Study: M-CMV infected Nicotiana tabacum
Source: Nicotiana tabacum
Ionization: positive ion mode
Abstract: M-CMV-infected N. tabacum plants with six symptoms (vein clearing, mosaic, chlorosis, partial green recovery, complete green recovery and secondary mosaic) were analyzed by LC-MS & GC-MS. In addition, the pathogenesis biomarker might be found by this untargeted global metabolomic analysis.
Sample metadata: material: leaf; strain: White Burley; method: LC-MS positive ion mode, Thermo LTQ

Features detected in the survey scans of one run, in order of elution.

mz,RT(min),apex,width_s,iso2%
270.2,3.77,2.2e4,3,-
286.3,3.77,1.4e4,8,-
442.4,3.77,1.2e4,2,-
275.2,3.77,9.4e3,5,-
861.5,3.78,4.5e4,2,-
439.5,3.78,1.3e4,3,-
837.3,3.78,1.2e4,3,-
331.3,3.78,1.5e4,3,-
345.3,3.78,1.2e4,3,-
186.1,3.79,3.9e4,29,-
492.5,3.79,2.4e4,2,-
493.4,3.79,2.3e4,4,-
85.0,3.79,1.8e4,60,-
240.2,3.79,1.5e4,22,-
225.2,3.80,3.4e4,4,-
451.4,3.80,1.9e4,3,-
226.2,3.80,1.6e4,4,-
362.3,3.80,1.1e4,5,-
281.2,3.81,2.0e4,5,-
437.4,3.82,9.6e3,3,-
423.3,3.82,2.0e4,2,-
315.4,3.82,1.6e4,3,-
856.3,3.82,1.3e4,3,-
416.7,3.82,9.1e3,6,-
489.6,3.82,8.6e3,2,-
172.1,3.83,5.0e4,2,-
168.1,3.83,2.7e4,5,-
534.2,3.83,2.5e4,2,-
300.1,3.83,2.4e4,2,-
283.3,3.83,1.4e4,4,-
926.3,3.83,1.4e4,2,-
579.1,3.83,1.0e4,7,-
314.2,3.83,9.7e3,3,-
777.2,3.83,9.0e3,2,-
149.1,3.84,4.9e4,3,-
298.2,3.84,1.6e4,2,-
312.3,3.84,1.1e4,9,-
185.1,3.84,3.8e4,30,-
233.3,3.85,3.1e4,3,-
251.2,3.85,2.2e4,3,-
241.2,3.85,1.6e4,4,-
345.4,3.85,1.4e4,3,-
346.3,3.85,1.3e4,2,-
411.4,3.85,1.1e4,4,-
378.1,3.86,3.5e4,2,-
377.2,3.86,2.7e4,3,-
361.4,3.86,2.6e4,2,-
376.2,3.86,2.2e4,3,-
383.4,3.86,2.0e4,2,-
258.1,3.86,1.9e4,4,-
379.2,3.86,1.6e4,3,-
263.2,3.86,1.5e4,4,-
360.4,3.86,1.5e4,2,-
539.4,3.86,1.4e4,4,-
359.4,3.86,1.4e4,3,-
382.3,3.86,1.2e4,3,-
538.4,3.86,9.8e3,3,-
517.3,3.86,9.4e3,3,-
384.3,3.86,8.9e3,4,-
319.2,3.87,5.3e4,2,-
259.2,3.87,3.1e4,2,-
341.3,3.87,1.2e4,2,-
388.1,3.87,4.7e4,2,-
393.4,3.87,4.4e4,2,-
239.3,3.87,3.6e4,3,-
390.5,3.87,3.0e4,2,-
389.3,3.88,3.8e4,2,-
397.4,3.88,2.2e4,2,-
445.4,3.88,2.1e4,3,-
84.0,3.88,2.0e4,60,-
398.4,3.88,1.4e4,2,-
446.3,3.88,1.4e4,2,-
838.4,3.88,1.4e4,4,-
843.5,3.89,2.4e4,2,-
90.1,3.89,1.9e4,106,-
295.3,3.89,1.6e4,24,-
103.1,3.89,1.5e4,53,-
823.2,3.90,4.3e4,2,15
257.3,3.90,9.9e3,19,-
579.4,3.90,9.7e3,2,-
510.3,3.90,1.7e4,3,-
336.3,3.90,1.2e4,2,-
554.3,3.90,1.0e4,3,-
511.2,3.90,1.0e4,3,-
352.2,3.90,1.0e4,3,-
217.1,3.91,4.7e4,5,-
286.6,3.91,2.3e4,4,-
501.4,3.91,1.4e4,3,-
415.4,3.91,1.3e4,3,-
267.2,3.91,9.5e3,8,-
621.1,3.91,8.7e3,2,-
477.5,3.92,3.3e4,1,-
476.4,3.92,3.2e4,3,-
625.5,3.92,1.6e4,2,-
473.3,3.92,1.6e4,4,-
372.4,3.92,1.4e4,3,-
756.6,3.92,9.0e3,3,-
495.5,3.92,8.7e3,4,-
193.3,3.92,3.3e4,3,-
216.2,3.92,2.5e4,3,-
